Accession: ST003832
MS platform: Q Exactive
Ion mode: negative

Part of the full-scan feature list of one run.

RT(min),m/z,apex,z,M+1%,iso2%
18.55,334.876,3.8e5,-,-,-
18.55,392.855,1.3e5,-,-,-
18.56,895.375,5.7e5,-,-,-
18.56,91.640,5.0e5,-,-,-
18.56,878.216,3.9e5,-,-,-
18.56,692.786,3.2e5,-,-,-
18.56,707.774,3.0e5,-,-,-
18.56,719.099,2.6e5,-,-,-
18.56,567.832,2.4e5,-,-,-
18.56,931.197,2.4e5,-,-,-
18.56,100.002,2.0e5,-,-,-
18.56,76.970,1.9e5,-,-,-
18.56,91.638,1.7e5,-,-,-
18.56,402.373,1.7e5,-,-,-
18.56,387.879,1.4e5,-,-,-
18.56,375.924,1.4e5,-,-,-
18.56,135.945,1.4e5,-,-,-
18.56,73.728,1.2e5,-,-,-
18.56,586.820,1.1e5,-,-,-
18.56,417.862,1.1e5,-,-,-
18.56,654.302,7.9e4,-,-,-
18.56,72.535,7.4e4,-,-,-
18.58,792.247,5.6e5,2,77,-
18.58,803.075,4.8e5,-,-,-
18.58,400.847,4.3e5,-,-,-
18.58,167.961,4.0e5,-,-,-
18.58,79.865,3.8e5,-,-,-
18.58,944.029,3.8e5,-,-,-
18.58,732.431,3.5e5,-,-,-
18.58,335.398,3.0e5,-,-,-
18.58,860.723,2.9e5,-,-,-
18.58,838.400,2.6e5,3,115,-
18.58,454.352,2.6e5,-,-,-
18.58,683.779,2.3e5,-,-,-
18.58,720.770,2.3e5,-,-,-
18.58,979.348,2.1e5,-,-,-
18.58,873.718,2.1e5,-,-,-
18.58,813.739,2.0e5,-,-,-
18.58,919.704,2.0e5,-,-,-
18.58,628.831,1.9e5,-,-,-
